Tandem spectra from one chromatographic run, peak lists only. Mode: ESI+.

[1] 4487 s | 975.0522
strong (>30%): 958.168
medium (5-30%): 940.080 957.230

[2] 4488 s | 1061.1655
strong (>30%): 106.894 109.100 125.928 163.009 194.800 502.579 541.539 563.516 682.946 688.600 808.278 944.881 1020.302 1043.088

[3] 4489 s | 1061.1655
strong (>30%): 1043.257
medium (5-30%): 1006.155 1025.247 1026.237 1044.256

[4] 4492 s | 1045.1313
strong (>30%): 93.018 95.085 97.100 111.872 179.138 182.836 203.143 270.801 276.997 350.050 482.086 496.026 527.139 1027.047

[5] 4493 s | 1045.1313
strong (>30%): 1010.194 1027.078 1028.171
medium (5-30%): 689.788 715.658 719.835 787.834 877.008 970.439 982.386 984.984 989.155 992.248 1012.936

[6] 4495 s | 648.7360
strong (>30%): 648.737
medium (5-30%): 647.726
weak (<5%): 648.413 648.508 648.951 649.001

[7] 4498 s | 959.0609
strong (>30%): 941.023 942.099
medium (5-30%): 899.090 923.184 924.235

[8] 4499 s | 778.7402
strong (>30%): 387.368 392.353 743.852 760.828 761.888
medium (5-30%): 184.142 369.333 393.375 637.804 654.776 718.810 743.133 760.107 769.691

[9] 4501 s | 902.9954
strong (>30%): 885.181 886.160
medium (5-30%): 590.803 591.813 603.687 646.847 647.852

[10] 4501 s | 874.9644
strong (>30%): 184.073 874.967
weak (<5%): 562.628 590.660 618.691 856.953

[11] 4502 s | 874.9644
strong (>30%): 857.003 858.044
medium (5-30%): 183.993 562.819 575.559 577.639 590.849 601.663 618.799 689.715
weak (<5%): 563.755

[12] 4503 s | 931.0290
strong (>30%): 913.182 914.170
medium (5-30%): 618.803 619.871 646.826 647.830

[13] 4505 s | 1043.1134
strong (>30%): 1008.213 1025.288 1026.287
medium (5-30%): 687.748 715.811 969.296 990.339 1007.262 1024.613
weak (<5%): 538.699

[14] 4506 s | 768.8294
strong (>30%): 768.830
weak (<5%): 558.596

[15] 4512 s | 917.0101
strong (>30%): 917.010
medium (5-30%): 97.101 109.102 111.117 125.133 179.050 184.073 218.233 244.952 252.769 409.945 872.543 898.996 903.852

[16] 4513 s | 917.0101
strong (>30%): 900.088
medium (5-30%): 898.589 899.207

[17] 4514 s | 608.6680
strong (>30%): 590.801 591.789
medium (5-30%): 296.355

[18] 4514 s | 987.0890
strong (>30%): 969.259 970.143
medium (5-30%): 952.233 968.233
weak (<5%): 927.369

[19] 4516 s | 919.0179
strong (>30%): 901.146 902.101
medium (5-30%): 595.016 820.969 858.854 860.753 873.174 883.214 883.971 900.380 903.257
weak (<5%): 591.394 632.917 859.857

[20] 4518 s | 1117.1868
strong (>30%): 1099.200
medium (5-30%): 734.916 863.736 935.124 1019.441 1029.491 1032.217 1057.249 1061.272 1079.342 1087.555 1088.275 1100.265 1108.683

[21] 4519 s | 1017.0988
strong (>30%): 136.843 184.073 201.126 259.204 366.920 560.226 561.583 613.252 943.265 999.032
medium (5-30%): 105.991 174.172 339.905 425.377

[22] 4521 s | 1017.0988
strong (>30%): 1000.221
medium (5-30%): 999.245
weak (<5%): 982.231

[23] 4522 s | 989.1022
strong (>30%): 971.404 972.202
medium (5-30%): 689.771 970.516
weak (<5%): 926.224 929.113

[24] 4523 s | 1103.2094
strong (>30%): 1044.153 1048.274 1085.218
medium (5-30%): 681.529 866.774 879.241 882.902 920.287 1017.355 1045.139 1047.432 1059.399 1060.244 1086.348

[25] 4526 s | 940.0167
strong (>30%): 913.258 922.101
medium (5-30%): 575.781 643.892 645.802 687.676 729.929 771.956 814.115 842.107 856.044 870.081 884.159 923.150

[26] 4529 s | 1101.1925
strong (>30%): 217.122 244.030 356.236 401.868 448.685 599.907 791.196 878.153 917.851 919.326 928.912 930.654 1020.735 1082.348

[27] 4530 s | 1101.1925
strong (>30%): 1066.405 1083.395 1084.232
medium (5-30%): 577.648 606.852 687.845 689.901 801.964 830.113 919.025 1025.377 1042.038 1043.101 1048.373

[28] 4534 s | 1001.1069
strong (>30%): 983.145 984.183
medium (5-30%): 814.986 903.005 941.008 942.131 959.089 965.043 966.210 971.245
weak (<5%): 296.313 342.200 693.307 943.074

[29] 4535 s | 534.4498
strong (>30%): 516.482 517.474
medium (5-30%): 123.128 458.427 474.535 475.467 476.386 490.133 498.502 499.432 515.625

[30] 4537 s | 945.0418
strong (>30%): 928.134
medium (5-30%): 926.375 927.247

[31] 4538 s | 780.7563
strong (>30%): 184.073
medium (5-30%): 106.898 121.101 124.141 146.982 215.847 227.201 231.995 265.311 277.317 389.304 397.753 522.716
weak (<5%): 589.281

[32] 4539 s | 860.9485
strong (>30%): 860.950
medium (5-30%): 296.330 300.325 356.388
weak (<5%): 184.073 282.315 328.356 338.377 352.393 842.939

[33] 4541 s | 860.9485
strong (>30%): 300.320 356.415 843.148 844.087
medium (5-30%): 282.294 296.342 328.363 338.382 352.423 842.495

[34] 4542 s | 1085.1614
strong (>30%): 100.867 109.102 119.024 125.133 160.138 184.073 268.187 290.721 398.337 538.582 548.004 690.286 1002.194 1070.653

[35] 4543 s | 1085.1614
strong (>30%): 1050.284 1067.264 1068.298
medium (5-30%): 1011.356 1025.333 1032.335 1049.324

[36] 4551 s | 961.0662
strong (>30%): 647.892 942.278 943.351 944.195
medium (5-30%): 646.833 648.950 926.062

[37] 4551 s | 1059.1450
strong (>30%): 1059.131
medium (5-30%): 122.104 201.127 415.979 565.816 568.286 574.330 611.326 928.240 980.088 1023.545
weak (<5%): 279.920 320.284 598.644

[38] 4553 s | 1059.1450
strong (>30%): 1042.270
medium (5-30%): 1041.443

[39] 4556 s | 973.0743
strong (>30%): 955.147 956.142
medium (5-30%): 938.169
weak (<5%): 913.199

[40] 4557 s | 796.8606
strong (>30%): 796.861
weak (<5%): 132.138 184.073 665.734

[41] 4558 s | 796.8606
strong (>30%): 665.884
medium (5-30%): 664.902 779.833
weak (<5%): 523.601 655.750 778.832

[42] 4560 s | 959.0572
strong (>30%): 646.893 941.269 942.238
medium (5-30%): 647.863
weak (<5%): 924.159

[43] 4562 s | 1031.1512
strong (>30%): 143.979 184.074 313.094 327.660 540.533 600.110 862.917 919.145 933.573 1013.061
medium (5-30%): 378.208

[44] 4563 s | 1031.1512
strong (>30%): 1031.164
medium (5-30%): 1013.190 1014.145
weak (<5%): 644.745 763.906 873.350 933.113 934.133 941.446 968.292 995.391 996.245 1001.164 1012.507

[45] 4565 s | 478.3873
strong (>30%): 460.404 461.311
medium (5-30%): 123.143 310.301 404.440 415.253 418.325 419.414 420.333 436.385 437.208 442.502 443.463 469.660

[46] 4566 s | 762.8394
strong (>30%): 184.073 356.388
medium (5-30%): 185.076 300.325 310.345 338.377 762.846
weak (<5%): 186.077

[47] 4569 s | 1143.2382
strong (>30%): 1125.394 1126.670
medium (5-30%): 538.511 550.600 639.606 787.902 891.796 1030.108 1045.296 1046.325 1085.296 1086.459 1095.369 1111.329

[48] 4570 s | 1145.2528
strong (>30%): 1127.448
medium (5-30%): 457.430 564.782 816.099 892.697 893.582 925.353 967.199 1037.130 1073.634 1087.297 1090.100 1113.437 1128.299

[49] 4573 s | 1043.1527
strong (>30%): 1025.307 1026.340
medium (5-30%): 657.253 687.758 715.734 717.801 761.005 771.837 983.097 985.293 1007.177 1008.282 1011.408 1024.594

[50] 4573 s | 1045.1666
strong (>30%): 95.969 160.816 175.835 184.073 252.728 317.248 354.089 386.929 438.871 488.958 676.208 739.728 833.590 1027.053

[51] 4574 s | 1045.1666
strong (>30%): 1027.390 1028.373
medium (5-30%): 560.683 602.036 791.139 792.811 969.630 972.083 985.103 1000.348 1009.696 1015.066 1025.287 1026.427

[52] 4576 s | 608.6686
strong (>30%): 590.820 591.805
medium (5-30%): 296.382 352.480

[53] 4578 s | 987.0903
strong (>30%): 969.552 970.239
medium (5-30%): 968.458

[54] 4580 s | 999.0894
strong (>30%): 999.084
medium (5-30%): 123.117
weak (<5%): 106.894 109.101 113.096 141.055 193.071 287.967 343.815 376.450 428.139 564.900 737.783 928.410

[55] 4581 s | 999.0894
strong (>30%): 981.211 982.225
medium (5-30%): 659.002 686.945 729.926 730.965 901.339 925.471 939.087 954.831 957.015 964.189 967.196 969.332

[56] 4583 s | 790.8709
strong (>30%): 300.325
medium (5-30%): 184.073 338.377 790.877

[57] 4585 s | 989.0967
strong (>30%): 647.726 675.756 890.940 891.955 970.080
medium (5-30%): 122.898 184.073 269.772 332.085 352.391 586.143 674.754 676.768 731.761

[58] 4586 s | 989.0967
strong (>30%): 972.182
medium (5-30%): 633.760 892.155 970.307 971.218
weak (<5%): 929.067 972.882

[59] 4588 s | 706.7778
strong (>30%): 282.319 338.385 548.707 576.745 578.769
medium (5-30%): 300.314 352.417 538.715 552.731 577.721 594.765 618.804 688.723 689.742

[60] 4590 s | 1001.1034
strong (>30%): 983.161 984.272
medium (5-30%): 676.832 690.923 704.143 748.825 940.059 940.931 941.861 955.206 958.114 965.138 966.334 969.262

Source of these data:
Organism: Homo sapiens
Acquired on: LTQ Orbitrap Velos
This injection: treatment: mock infection (control); method: lipidomics LC-MS/MS, HSST3 column, positive mode; time: 24 h; material: primary lung fibroblasts
Data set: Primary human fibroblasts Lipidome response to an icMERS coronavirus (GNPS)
